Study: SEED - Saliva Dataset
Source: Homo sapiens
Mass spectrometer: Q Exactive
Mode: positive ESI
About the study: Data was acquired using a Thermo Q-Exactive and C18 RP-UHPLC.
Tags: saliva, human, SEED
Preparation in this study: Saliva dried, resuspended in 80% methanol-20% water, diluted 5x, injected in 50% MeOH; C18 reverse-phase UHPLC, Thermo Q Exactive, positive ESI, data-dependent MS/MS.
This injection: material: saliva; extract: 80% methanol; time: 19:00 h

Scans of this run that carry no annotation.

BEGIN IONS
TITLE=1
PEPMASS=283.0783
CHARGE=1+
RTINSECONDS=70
283.0785 100
137.0208 10
70.0655 8
251.1913 6
74.0534 5
END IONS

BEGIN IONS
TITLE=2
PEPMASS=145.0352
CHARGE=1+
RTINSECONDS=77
122.0192 100
84.9598 11
97.0077 7
END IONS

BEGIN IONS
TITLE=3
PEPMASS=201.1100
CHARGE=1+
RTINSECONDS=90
201.1097 100
145.1008 8
89.0727 7
176.1091 6
131.0862 6
155.9436 6
105.0757 6
112.0755 6
106.9981 5
END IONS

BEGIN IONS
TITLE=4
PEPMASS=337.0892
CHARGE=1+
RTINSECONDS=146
337.0896 100
248.0657 73
70.0654 45
110.0716 9
115.8498 5
END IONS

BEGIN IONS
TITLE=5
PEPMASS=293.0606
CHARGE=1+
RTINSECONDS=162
158.9666 100
62.9822 67
205.0083 58
293.0605 47
229.0080 11
219.0242 10
275.0513 5
130.9719 5
END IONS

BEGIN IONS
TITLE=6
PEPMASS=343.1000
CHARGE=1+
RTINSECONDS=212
343.1008 100
297.0930 27
297.0596 11
119.9993 7
225.0732 7
END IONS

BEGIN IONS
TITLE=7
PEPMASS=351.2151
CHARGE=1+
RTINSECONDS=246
351.2142 100
280.9963 7
293.7117 6
208.8793 6
85.9769 5
END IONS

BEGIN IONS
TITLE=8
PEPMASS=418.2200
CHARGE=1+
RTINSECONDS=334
119.0855 100
120.0888 70
121.0922 20
END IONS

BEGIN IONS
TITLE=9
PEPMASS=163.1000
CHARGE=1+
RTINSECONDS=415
113.9637 100
131.9742 44
72.9374 33
163.0978 22
90.9477 13
71.9297 4
END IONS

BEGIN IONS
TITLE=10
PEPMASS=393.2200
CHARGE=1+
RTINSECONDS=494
329.1769 100
347.1881 56
309.1502 24
311.1666 22
307.1346 18
327.1624 10
72.9371 5
282.8237 4
330.1826 4
352.1915 4
387.3277 4
END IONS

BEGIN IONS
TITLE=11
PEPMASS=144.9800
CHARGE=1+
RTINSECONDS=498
121.9662 100
62.9295 17
103.9556 11
144.9821 6
END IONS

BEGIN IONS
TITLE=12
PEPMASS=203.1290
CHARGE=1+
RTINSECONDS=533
113.9637 100
131.9742 48
154.9897 10
72.9373 8
163.0978 5
END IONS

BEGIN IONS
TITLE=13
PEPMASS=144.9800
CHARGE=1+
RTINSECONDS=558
121.9662 100
62.9294 17
103.9556 12
144.9823 5
END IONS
